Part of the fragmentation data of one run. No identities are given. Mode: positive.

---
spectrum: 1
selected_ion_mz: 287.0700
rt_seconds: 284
masses: [139.0360, 139.0448, 249.0453, 123.0433, 271.1739, 165.0547, 162.0568, 193.0652, 273.1840, 159.0827, 147.0487, 201.0813, 249.1480, 217.1662, 249.8809, 213.1263, 147.9046, 249.0609, 83.0521, 159.1129, 269.0881, 259.0379]
heights: [100, 83, 77, 75, 57, 50, 50, 48, 44, 42, 40, 37, 37, 36, 36, 35, 32, 32, 31, 31, 30, 30]

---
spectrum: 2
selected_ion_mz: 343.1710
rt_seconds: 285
masses: [311.1283, 161.0597, 312.1317, 175.0752, 297.1112, 265.0871, 177.0873, 163.0751, 293.1136, 326.1159, 162.0646, 225.0225, 267.0992, 325.1488, 273.1897, 137.0607, 265.1213, 271.1693, 303.8984, 107.0863, 207.1087, 216.1502]
heights: [100, 62, 23, 21, 14, 13, 11, 10, 9, 7, 6, 6, 5, 5, 5, 5, 5, 4, 4, 4, 4, 4]

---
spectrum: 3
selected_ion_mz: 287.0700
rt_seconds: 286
masses: [139.0394, 249.0479, 123.0396, 163.0422, 205.0464, 249.8722, 273.1864, 135.0465, 207.1203, 165.0540, 151.0408, 151.0731, 273.1468, 214.0328, 268.0886, 140.1084, 69.0687, 201.9292, 109.0680, 245.1554, 147.0482, 209.0932]
heights: [100, 48, 46, 34, 30, 24, 24, 21, 21, 20, 20, 19, 19, 18, 17, 17, 17, 16, 15, 15, 15, 15]

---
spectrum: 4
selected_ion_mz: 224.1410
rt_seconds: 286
masses: [165.0553, 93.0704, 121.0660, 166.0580, 101.9501, 97.9694, 79.0539, 125.0989, 171.1036, 119.0499, 141.9333, 141.9600, 138.9726, 97.1008, 94.0747, 91.0531, 60.0816, 137.9674, 83.0862]
heights: [100, 38, 29, 14, 10, 8, 7, 6, 5, 4, 4, 4, 3, 3, 3, 3, 3, 2, 2]

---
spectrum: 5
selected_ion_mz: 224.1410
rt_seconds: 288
masses: [165.0559, 93.0708, 121.0661, 166.0589, 101.9502, 119.0516, 125.0952, 79.0550, 97.9696, 171.1021, 94.0745, 141.9590, 122.0692, 164.1167, 60.0811, 137.9635, 77.0395, 138.9716]
heights: [100, 30, 26, 7, 6, 6, 6, 6, 5, 4, 4, 4, 3, 3, 2, 2, 2, 2]

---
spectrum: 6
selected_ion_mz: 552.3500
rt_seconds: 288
masses: [184.0733, 104.1073, 534.3230, 245.1387, 535.3199, 227.1285, 185.0807, 519.3365, 171.1024, 275.2011, 289.1795, 537.3459, 452.2533, 186.0824, 139.0372, 515.0768, 535.3391, 99.0804, 164.0752, 536.3403, 516.3032, 291.1933]
heights: [100, 23, 15, 14, 12, 11, 11, 10, 10, 9, 8, 8, 6, 6, 5, 5, 5, 5, 4, 4, 4, 4]

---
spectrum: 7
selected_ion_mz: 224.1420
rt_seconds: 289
masses: [165.0557, 121.0660, 93.0688, 166.0613, 79.0547, 101.9517, 97.9692, 119.0490, 125.0970, 58.0637, 171.1045, 138.9744, 122.0693, 142.9762, 141.9356, 141.9588, 182.9624, 95.0852, 91.0549]
heights: [100, 28, 22, 13, 10, 8, 8, 6, 5, 4, 4, 4, 3, 3, 3, 3, 2, 2, 2]

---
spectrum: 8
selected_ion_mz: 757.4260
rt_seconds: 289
masses: [184.0700, 184.0796, 287.0558, 145.0582, 139.0406, 577.3408, 147.0441, 245.1426, 727.1570, 742.2698, 219.1432, 145.0497, 303.0740, 263.1624, 579.3538, 145.0871, 697.1860]
heights: [100, 94, 79, 47, 39, 38, 37, 36, 35, 32, 31, 28, 28, 26, 25, 25, 25]

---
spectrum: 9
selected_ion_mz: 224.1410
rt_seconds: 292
masses: [165.0558, 93.0702, 121.0659, 166.0581, 79.0562, 97.9700, 182.9639, 101.9501, 141.9601, 137.9648, 119.0520, 208.1682, 91.0547, 125.0943, 58.0649, 99.9731, 109.1001, 207.0527, 60.0818, 141.9412]
heights: [100, 36, 29, 15, 10, 7, 6, 5, 4, 4, 3, 3, 3, 3, 3, 3, 2, 2, 2, 2]

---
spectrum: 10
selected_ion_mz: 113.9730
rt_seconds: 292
masses: [77.0414, 97.0688, 59.0716, 89.0372, 58.0669, 77.0336, 74.0963, 79.0190, 95.0222, 71.0263, 72.9396, 75.0126, 87.0448, 98.9820, 63.0264, 82.9916, 92.9985, 75.0297, 74.1041, 63.0204, 81.9940, 87.1089]
heights: [100, 49, 47, 46, 44, 42, 39, 33, 28, 24, 22, 22, 22, 21, 18, 18, 17, 16, 16, 15, 12, 12]

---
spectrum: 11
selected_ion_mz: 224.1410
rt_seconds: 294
masses: [165.0557, 93.0706, 121.0655, 101.9515, 166.0579, 119.0479, 97.9690, 79.0532, 141.9612, 138.9708, 122.0674, 58.0654, 60.0807, 182.9607, 91.0544, 143.9536, 142.9795, 147.0427]
heights: [100, 28, 24, 10, 9, 7, 7, 6, 5, 5, 4, 4, 4, 3, 3, 3, 3, 2]

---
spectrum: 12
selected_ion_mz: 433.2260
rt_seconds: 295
masses: [155.0712, 389.1804, 217.1078, 173.0814, 156.0747, 111.0456, 261.1325, 390.1847, 345.1534, 218.1099, 199.0977]
heights: [100, 28, 27, 27, 10, 7, 6, 6, 6, 4, 3]

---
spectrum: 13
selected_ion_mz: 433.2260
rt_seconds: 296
masses: [155.0715, 389.1812, 217.1078, 173.0802, 345.1528, 261.1335, 111.0454, 218.1127, 156.0721, 390.1777, 156.0821, 199.1014, 211.1366, 313.0622, 415.1904, 390.1050, 119.0842, 184.0701, 415.3058, 415.2335]
heights: [100, 36, 30, 19, 12, 9, 8, 6, 5, 3, 2, 2, 2, 2, 2, 2, 2, 2, 2, 2]

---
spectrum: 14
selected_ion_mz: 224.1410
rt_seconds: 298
masses: [165.0555, 93.0709, 121.0656, 166.0589, 101.9517, 79.0544, 97.9698, 125.0991, 141.9576, 119.0499, 182.9635, 91.0549, 99.9692, 60.0813, 166.0490, 137.9661, 138.9744, 142.9786, 167.0762, 107.0825, 94.0728]
heights: [100, 33, 30, 14, 12, 10, 10, 5, 4, 4, 4, 3, 3, 3, 3, 3, 3, 2, 2, 2, 2]

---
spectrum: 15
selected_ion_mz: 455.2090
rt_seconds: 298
masses: [139.0382, 147.0462, 267.1182, 211.0940, 151.0411, 227.1288, 413.2668, 439.2699, 437.3476, 367.1784, 171.1015, 153.0193, 121.1039, 268.1299, 383.1717, 302.1501, 140.0403, 163.0406, 301.1327, 414.2537, 269.1867, 378.1803]
heights: [100, 41, 41, 29, 22, 21, 20, 16, 16, 14, 13, 13, 13, 11, 11, 10, 10, 10, 9, 9, 9, 9]

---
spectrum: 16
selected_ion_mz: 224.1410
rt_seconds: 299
masses: [165.0555, 93.0712, 121.0654, 166.0573, 101.9504, 97.9699, 79.0545, 141.9602, 91.0543, 60.0811, 119.0507, 137.9659, 58.0641, 99.9697, 138.9717, 141.9363, 182.9618, 95.0877]
heights: [100, 36, 26, 12, 10, 8, 6, 6, 5, 4, 4, 3, 3, 3, 2, 2, 2, 2]

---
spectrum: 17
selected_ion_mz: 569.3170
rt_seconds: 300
masses: [184.0762, 289.1783, 245.1383, 365.2306, 67.0547, 381.2191, 536.3376, 147.0447, 227.1298, 553.3422, 291.1978, 443.1397, 104.1085, 367.1191, 121.1053, 327.0913, 163.0398, 123.0818, 534.3266, 153.0900, 302.1449, 405.0671]
heights: [100, 89, 85, 81, 60, 58, 57, 57, 51, 49, 45, 37, 34, 33, 31, 30, 30, 30, 30, 30, 30, 29]

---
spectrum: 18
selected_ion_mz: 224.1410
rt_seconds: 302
masses: [165.0550, 93.0706, 121.0648, 166.0597, 119.0500, 79.0546, 101.9499, 97.9696, 182.9609, 94.0720, 137.9656, 138.9720, 122.0673, 163.1139, 58.0650]
heights: [100, 37, 26, 8, 7, 6, 6, 5, 3, 3, 3, 3, 2, 2, 2]

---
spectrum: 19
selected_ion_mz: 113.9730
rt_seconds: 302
masses: [77.0386, 58.0675, 80.9772, 83.9924, 91.0484, 89.0410, 59.0739, 79.0598]
heights: [100, 46, 18, 18, 11, 11, 8, 7]

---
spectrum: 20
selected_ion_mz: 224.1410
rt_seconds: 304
masses: [165.0554, 93.0700, 121.0658, 166.0580, 101.9494, 79.0544, 97.9697, 119.0500, 125.0967, 137.9659, 141.9383, 171.1031, 58.0657, 207.0449, 141.9592, 94.0736, 91.0550, 102.9261, 182.9638, 120.0523]
heights: [100, 41, 32, 13, 12, 9, 9, 5, 4, 4, 4, 4, 4, 3, 3, 3, 3, 2, 2, 2]

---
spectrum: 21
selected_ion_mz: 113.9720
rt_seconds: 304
masses: [77.0388, 59.0725, 74.0963, 80.9735, 81.9980, 89.0465, 66.9261, 98.9837, 76.9336]
heights: [100, 45, 36, 26, 20, 18, 17, 13, 10]

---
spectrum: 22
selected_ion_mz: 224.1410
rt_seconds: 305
masses: [165.0553, 93.0698, 121.0660, 79.0541, 166.0589, 58.0644, 119.0527, 97.9693, 122.0686, 137.9650, 91.0516, 101.9500, 141.9333, 99.9707, 94.0736, 165.0880, 60.0817, 149.0276, 141.9558, 125.0966, 138.9727, 81.0690]
heights: [100, 30, 30, 9, 6, 5, 4, 4, 4, 3, 3, 3, 3, 3, 3, 3, 3, 3, 2, 2, 2, 2]

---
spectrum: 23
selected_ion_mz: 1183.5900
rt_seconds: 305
masses: [625.1598, 626.1675]
heights: [100, 25]

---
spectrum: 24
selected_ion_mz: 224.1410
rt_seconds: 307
masses: [165.0552, 93.0698, 121.0654, 79.0549, 101.9497, 166.0567, 97.9695, 119.0520, 141.9618, 122.0692, 141.9354, 102.9266, 58.0644, 182.9625, 184.0847, 77.0368, 161.1379, 94.0737, 137.9661, 138.9697]
heights: [100, 32, 32, 11, 10, 9, 6, 4, 4, 3, 3, 3, 3, 3, 3, 2, 2, 2, 2, 2]

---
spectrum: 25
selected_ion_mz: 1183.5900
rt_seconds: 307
masses: [625.1455, 969.4175, 626.1617, 866.3986, 625.1757, 265.0929, 806.4036, 389.3010, 649.8503, 139.0395, 989.4035, 418.2257, 1152.3097, 833.3970, 710.3360, 1175.9932, 301.0940, 480.2414, 1166.6011, 95.1032, 761.7010, 1007.4709]
heights: [100, 36, 30, 24, 22, 21, 19, 19, 19, 19, 18, 18, 18, 18, 17, 17, 17, 16, 16, 16, 16, 15]

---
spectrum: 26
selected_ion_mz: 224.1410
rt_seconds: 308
masses: [165.0552, 93.0711, 121.0655, 79.0552, 97.9691, 166.0575, 101.9510, 91.0550, 119.0557, 182.9622, 141.9620, 141.9368, 58.0669, 137.9643, 83.0837]
heights: [100, 32, 26, 12, 7, 7, 5, 4, 4, 4, 3, 3, 3, 2, 2]

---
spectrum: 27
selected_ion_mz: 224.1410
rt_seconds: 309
masses: [165.0554, 93.0702, 121.0660, 166.0593, 79.0560, 119.0484, 101.9511, 94.0739, 97.9690, 60.0811, 91.0526, 137.9650, 58.0655, 181.1235, 81.0689, 120.0556, 141.9492, 145.0997, 122.0669, 141.9356]
heights: [100, 32, 26, 13, 8, 7, 7, 5, 5, 5, 4, 3, 3, 3, 3, 3, 2, 2, 2, 2]

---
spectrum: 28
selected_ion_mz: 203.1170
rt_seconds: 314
masses: [121.0423, 145.1039, 122.9643, 161.9827, 149.1336, 117.0715, 121.1046, 157.1069, 147.0840, 124.9680, 187.1518, 159.1191, 165.1272, 109.0995, 179.0825, 165.0708, 121.9570, 119.0819, 95.0477, 117.9598, 174.1024, 83.0856]
heights: [100, 87, 81, 67, 56, 56, 54, 54, 52, 52, 51, 49, 49, 45, 45, 44, 44, 43, 42, 40, 39, 38]

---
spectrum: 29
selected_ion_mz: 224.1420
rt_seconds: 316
masses: [165.0558, 93.0703, 121.0655, 101.9506, 166.0589, 187.1309, 97.9707, 193.1606, 79.0546, 81.0703, 95.0838, 94.0743, 60.0806, 141.9599, 182.9612, 141.9348, 58.0657, 121.1018, 175.1494, 109.1022, 122.0689, 142.9801]
heights: [100, 34, 29, 8, 8, 8, 7, 7, 6, 6, 6, 5, 4, 4, 4, 3, 3, 3, 3, 3, 3, 2]

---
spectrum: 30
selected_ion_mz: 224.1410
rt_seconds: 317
masses: [165.0555, 121.0653, 93.0698, 166.0603, 79.0548, 97.9691, 101.9513, 109.1003, 95.0866, 119.0497, 182.1269, 187.1293, 175.1476, 141.9359, 141.9590, 91.0535, 77.0384, 99.9688, 58.0653, 60.0803, 122.0702, 147.1209]
heights: [100, 31, 29, 13, 9, 8, 7, 6, 5, 4, 4, 4, 4, 3, 3, 3, 3, 3, 3, 3, 2, 2]

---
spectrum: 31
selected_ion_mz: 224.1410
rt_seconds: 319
masses: [165.0552, 93.0704, 121.0656, 95.0859, 166.0601, 101.9503, 79.0559, 119.0508, 175.1488, 83.0856, 193.1606, 97.9696, 141.9601, 91.0533, 58.0654, 137.9673, 138.9715, 102.9265, 109.1035, 99.9703, 60.0814, 107.0847]
heights: [100, 32, 30, 9, 7, 7, 7, 7, 5, 4, 4, 4, 4, 4, 3, 3, 3, 3, 3, 3, 2, 2]

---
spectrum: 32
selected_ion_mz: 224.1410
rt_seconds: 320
masses: [165.0554, 121.0655, 93.0706, 166.0590, 79.0547, 175.1478, 101.9504, 95.0858, 60.0806, 97.1007, 119.0518, 97.9701, 137.9643, 109.1012, 193.1599, 120.0536, 141.9608, 167.0890, 83.0868, 102.9270, 141.9361, 123.0812]
heights: [100, 29, 28, 9, 8, 8, 7, 5, 5, 5, 5, 5, 4, 4, 4, 3, 3, 3, 3, 3, 2, 2]

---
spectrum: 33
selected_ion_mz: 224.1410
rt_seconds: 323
masses: [165.0554, 121.0658, 93.0702, 101.9503, 79.0552, 166.0590, 109.1012, 95.0864, 175.1481, 207.0328, 187.1313, 102.9245, 119.0496, 210.1850, 193.1572, 107.0859, 97.1029, 122.0648, 137.9645, 141.9576, 91.0560, 81.0700]
heights: [100, 30, 30, 11, 10, 9, 8, 8, 8, 5, 4, 4, 4, 4, 4, 3, 3, 3, 3, 3, 3, 3]

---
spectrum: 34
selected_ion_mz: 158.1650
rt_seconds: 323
masses: [102.0917, 117.9596, 103.0939, 115.9598, 130.0810, 105.0706, 142.0785, 131.0830, 116.1098, 133.1046, 118.0429]
heights: [100, 8, 5, 5, 5, 4, 4, 3, 3, 2, 2]

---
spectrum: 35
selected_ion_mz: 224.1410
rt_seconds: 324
masses: [165.0558, 207.0331, 93.0704, 121.0654, 208.0340, 209.0288, 166.0585, 79.0547, 119.0503, 137.9656, 60.0807, 95.0851, 101.9505, 81.0711, 175.1490, 109.1008, 91.0554, 209.0054, 97.9696, 182.9625, 58.0646, 122.0694]
heights: [100, 52, 31, 31, 18, 11, 10, 8, 6, 6, 6, 5, 4, 4, 4, 3, 3, 3, 3, 3, 3, 3]

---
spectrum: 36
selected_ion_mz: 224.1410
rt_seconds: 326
masses: [165.0548, 93.0697, 121.0644, 166.0602, 207.0322, 79.0551, 101.9510, 119.0499, 97.9695, 137.9639, 209.0287, 95.0845, 60.0808, 138.9723, 182.9629, 91.0541, 141.9597]
heights: [100, 32, 25, 10, 9, 7, 6, 5, 4, 4, 3, 3, 3, 3, 3, 3, 2]

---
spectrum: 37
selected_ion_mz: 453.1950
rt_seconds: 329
masses: [155.0715, 409.1503, 237.0766, 193.0502, 281.1022, 410.1532, 365.1233, 156.0751, 238.0796, 149.0241, 111.0449, 194.0538, 347.1120, 282.1062, 411.1577, 366.1274, 391.1388, 303.0859]
heights: [100, 78, 53, 42, 21, 19, 15, 10, 7, 5, 5, 4, 4, 3, 3, 3, 2, 2]

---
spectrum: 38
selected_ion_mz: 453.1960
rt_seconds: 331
masses: [155.0706, 409.1491, 193.0478, 237.0724, 410.1554, 365.1251, 413.2679, 281.1034, 156.0746, 282.1006, 392.1251, 367.1907, 437.2086, 363.2021, 363.1407, 365.1655, 383.1799, 285.2233, 237.0883, 437.3400, 238.0784, 267.0843]
heights: [100, 86, 44, 37, 31, 16, 13, 11, 10, 9, 8, 8, 7, 7, 7, 6, 5, 5, 5, 5, 5, 5]

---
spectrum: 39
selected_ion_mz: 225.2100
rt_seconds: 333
masses: [100.1129, 143.1189, 165.0551, 83.0866, 101.1159, 93.0713, 61.0399, 121.0655, 144.1225]
heights: [100, 31, 12, 10, 8, 5, 4, 4, 3]

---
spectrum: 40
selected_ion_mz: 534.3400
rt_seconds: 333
masses: [184.0740, 518.3229, 519.3259, 104.1074, 185.0762, 500.3112, 275.2050, 245.1407]
heights: [100, 54, 18, 13, 5, 3, 2, 2]

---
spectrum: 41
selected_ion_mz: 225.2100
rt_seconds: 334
masses: [100.1129, 165.0547, 143.1186, 93.0707, 121.0653, 83.0864, 101.1158, 166.0589, 144.1208, 79.0537, 101.9504, 122.0701]
heights: [100, 39, 36, 15, 13, 10, 7, 6, 3, 3, 3, 3]

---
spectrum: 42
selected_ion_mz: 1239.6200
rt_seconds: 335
masses: [625.1572, 626.1521, 637.4116, 626.1861, 339.0927, 752.3481, 643.1807]
heights: [100, 26, 15, 7, 7, 5, 5]

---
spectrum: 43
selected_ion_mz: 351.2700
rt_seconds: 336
masses: [259.2068, 241.1954, 133.1015, 161.1346, 147.1167, 119.0835, 260.2110, 149.1336, 175.1467, 159.1181, 135.1176, 173.1327, 145.1015, 231.2161, 121.1019, 107.0868, 177.1292, 157.0990, 242.1970, 263.1566, 81.0703, 121.0661]
heights: [100, 36, 22, 20, 20, 17, 15, 15, 13, 12, 11, 11, 10, 9, 8, 7, 7, 7, 7, 7, 6, 6]

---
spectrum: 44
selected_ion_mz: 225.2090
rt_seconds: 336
masses: [165.0554, 100.1128, 93.0703, 121.0661, 143.1183, 166.0602, 101.9505, 83.0858, 79.0548, 119.0501, 94.0761, 101.1141, 99.9682, 167.0558, 122.0647, 183.1188, 165.0855, 77.0368, 101.1235, 145.0981, 171.0992, 180.1751]
heights: [100, 85, 39, 31, 26, 19, 15, 11, 7, 7, 6, 5, 4, 4, 4, 3, 3, 3, 3, 3, 3, 3]

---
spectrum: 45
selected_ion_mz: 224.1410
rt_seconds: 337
masses: [165.0557, 121.0652, 93.0708, 100.1121, 166.0554, 79.0543, 143.1194, 101.9510, 94.0750, 58.0634, 83.0853, 119.0484, 61.0377, 97.9694, 60.0816]
heights: [100, 29, 25, 25, 9, 9, 8, 6, 5, 4, 4, 4, 3, 2, 2]

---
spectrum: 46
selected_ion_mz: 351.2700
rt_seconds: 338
masses: [259.2063, 241.1943, 147.1178, 161.1335, 260.2111, 159.1175, 133.1015, 135.1177, 231.2119, 175.1503, 119.0868, 149.1326, 121.1021, 107.0870, 185.1335, 173.1333, 333.2348, 277.2154, 81.0697, 145.1009, 242.1974, 95.0860]
heights: [100, 30, 24, 24, 19, 12, 12, 11, 11, 10, 9, 9, 8, 8, 6, 6, 5, 5, 5, 5, 4, 4]

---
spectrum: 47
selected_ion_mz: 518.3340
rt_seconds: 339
masses: [184.0744, 479.1494, 419.3316, 104.1082, 420.3372, 501.3590, 503.3263, 203.1738, 401.3197, 147.1191, 233.1534, 67.0522, 459.1507, 501.3133, 201.1245, 354.1374, 417.3191, 460.1562, 183.1102, 480.1729, 393.1956, 309.1780]
heights: [100, 61, 60, 45, 25, 24, 15, 14, 14, 13, 12, 12, 12, 11, 11, 11, 11, 11, 11, 11, 10, 10]

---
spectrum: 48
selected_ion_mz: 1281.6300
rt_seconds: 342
masses: [625.1522, 625.1750, 626.1670, 679.4124, 1265.6018, 715.7677, 1179.6298, 529.3616, 163.0618, 932.5240, 989.4429, 627.1753, 273.1797, 1113.5675, 1266.6053, 295.0955, 401.3184, 275.0918, 343.0609, 273.0621, 447.7937, 686.6196]
heights: [100, 74, 33, 33, 21, 21, 21, 20, 17, 17, 17, 16, 16, 15, 15, 15, 14, 14, 14, 13, 13, 13]

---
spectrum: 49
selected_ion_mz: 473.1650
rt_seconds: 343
masses: [429.1183, 385.0945, 427.3580, 455.3522, 430.1184, 457.3314, 341.0660, 149.0249, 409.3462, 437.3375, 456.3532, 275.1567, 428.3582, 259.2073, 439.3173, 386.0992, 445.3661, 193.0521, 341.2533, 342.0647, 109.1012, 319.2297]
heights: [100, 36, 19, 18, 18, 17, 12, 11, 10, 10, 8, 7, 7, 7, 7, 7, 6, 5, 3, 3, 3, 3]

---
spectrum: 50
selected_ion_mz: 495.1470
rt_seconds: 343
masses: [345.1405, 184.0749, 479.3302, 293.1288, 477.2756, 329.1567, 435.3245, 437.3479, 288.1922, 185.1295, 131.0873, 215.1442, 189.1581, 436.3291, 313.2278, 209.1176, 209.1331, 133.0999, 163.1102, 171.1036, 191.1790, 420.3256]
heights: [100, 88, 65, 62, 59, 58, 53, 53, 52, 51, 50, 49, 48, 48, 47, 46, 45, 45, 44, 43, 43, 42]

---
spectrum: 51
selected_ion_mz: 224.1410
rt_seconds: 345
masses: [165.0554, 93.0709, 121.0651, 100.1137, 101.9504, 79.0541, 119.0497, 143.1194, 166.0544, 166.0645, 58.0667, 141.9374, 60.0830, 94.0763, 122.0667]
heights: [100, 28, 27, 12, 8, 7, 6, 5, 5, 4, 3, 3, 3, 2, 2]

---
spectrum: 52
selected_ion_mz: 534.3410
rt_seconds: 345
masses: [184.0735, 495.1238, 518.3289, 104.1070, 519.3267, 518.3099, 496.1251, 520.3359, 361.2854, 516.3163, 227.1320, 517.3222, 517.2756, 496.1505, 153.0174, 229.1932, 437.3453, 105.1118, 131.0892, 496.2976, 519.3803, 177.0898]
heights: [100, 63, 44, 31, 25, 19, 14, 10, 8, 7, 7, 6, 5, 5, 5, 5, 4, 4, 4, 4, 4, 4]

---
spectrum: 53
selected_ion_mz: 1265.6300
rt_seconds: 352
masses: [497.3623, 437.3413, 339.0921, 419.3308, 163.0604, 515.3740, 498.3636, 407.3306, 455.3513, 425.3425, 309.0817, 479.3512, 673.3898, 438.3456, 295.1025, 321.0820, 555.3806, 537.3725, 613.3715, 420.3340, 516.3751, 480.3542]
heights: [100, 88, 87, 56, 47, 47, 41, 40, 34, 33, 27, 27, 26, 26, 25, 25, 23, 23, 21, 20, 17, 16]

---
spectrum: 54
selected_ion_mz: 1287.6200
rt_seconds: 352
masses: [625.1573, 626.1630, 685.4068, 686.4137, 627.1636, 419.3274, 597.4160, 437.3362, 339.0930]
heights: [100, 26, 22, 10, 8, 6, 6, 6, 5]

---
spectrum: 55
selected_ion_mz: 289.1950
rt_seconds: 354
masses: [271.1684, 159.0807, 233.1546, 249.0477, 119.0856, 160.0836, 139.0385, 135.0816, 107.0863, 243.1720, 215.1445, 123.0466, 272.1748, 275.1989, 199.1127, 253.1623, 125.0976, 151.1134, 161.0990, 131.0842, 109.1030, 177.1266]
heights: [100, 92, 50, 36, 35, 33, 31, 28, 26, 24, 21, 19, 19, 19, 19, 18, 18, 16, 16, 16, 15, 14]

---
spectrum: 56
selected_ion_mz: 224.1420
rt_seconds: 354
masses: [165.0555, 93.0702, 121.0660, 100.1133, 166.0561, 79.0548, 101.9511, 119.0491, 182.9613, 58.0658, 97.9705, 94.0738, 99.9704, 60.0818, 122.0676, 138.9734]
heights: [100, 32, 32, 9, 8, 7, 5, 5, 5, 4, 3, 3, 3, 2, 2, 2]

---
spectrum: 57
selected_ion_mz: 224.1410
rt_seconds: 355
masses: [165.0554, 121.0654, 93.0704, 166.0568, 100.1122, 101.9483, 79.0547, 119.0490, 91.0561, 122.0719, 138.9710, 94.0723, 60.0813, 141.9328, 58.0671, 137.9608, 97.9434]
heights: [100, 38, 32, 12, 10, 6, 6, 5, 3, 3, 3, 3, 3, 3, 3, 2, 2]

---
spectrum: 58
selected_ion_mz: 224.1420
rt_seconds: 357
masses: [165.0560, 121.0652, 93.0709, 166.0584, 79.0548, 101.9500, 100.1121, 137.9635, 119.0495, 138.9714, 91.0559, 99.9701, 143.1188]
heights: [100, 28, 25, 10, 8, 8, 7, 4, 4, 3, 3, 2, 2]

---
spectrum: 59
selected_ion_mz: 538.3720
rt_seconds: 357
masses: [520.3398, 184.0743, 521.3401, 104.1077, 502.3305, 131.0480, 522.3550, 503.3392, 258.1087, 523.3554, 522.3309, 133.0985, 428.2251, 185.0685]
heights: [100, 48, 25, 23, 6, 4, 3, 3, 3, 3, 2, 2, 2, 2]

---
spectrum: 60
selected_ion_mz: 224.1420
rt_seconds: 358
masses: [165.0553, 93.0709, 121.0656, 166.0587, 100.1128, 79.0535, 119.0480, 91.0536, 101.9490, 94.0734, 122.0671, 60.0809, 97.9441, 58.0651, 103.0519, 167.0639]
heights: [100, 39, 30, 13, 7, 6, 6, 5, 4, 3, 3, 3, 3, 2, 2, 2]

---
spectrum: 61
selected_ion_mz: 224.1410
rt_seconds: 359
masses: [165.0557, 93.0708, 121.0652, 166.0577, 79.0549, 119.0495, 101.9507, 100.1134, 91.0537, 58.0650]
heights: [100, 26, 23, 11, 5, 5, 4, 4, 3, 2]

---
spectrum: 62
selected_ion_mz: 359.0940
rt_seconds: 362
masses: [344.0533, 328.0582, 345.0587, 329.0612, 300.0676, 329.0255, 313.0286, 315.0634, 257.2008, 185.0482, 151.1061, 321.2585, 109.1387, 312.0297, 353.2543]
heights: [100, 62, 30, 23, 8, 7, 6, 6, 6, 5, 5, 5, 4, 4, 4]

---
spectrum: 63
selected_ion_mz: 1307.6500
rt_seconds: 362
masses: [555.3846, 339.0923, 419.3307, 731.4139, 537.3712, 163.0604, 556.3870, 131.0495, 437.3411, 295.1013, 401.3209, 407.3318, 627.4039, 732.4188, 309.0789, 321.0819, 585.3940, 479.3530, 538.3773, 420.3340, 497.3622, 307.0812]
heights: [100, 51, 51, 44, 43, 38, 38, 36, 22, 20, 20, 20, 20, 20, 18, 16, 16, 16, 15, 15, 14, 13]

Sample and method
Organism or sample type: Camellia sinensis
Material: green tea
Study: Interlaboratory Comparison of Untargeted Mass Spectrometry Data Uncovers Underlying Causes for Variability
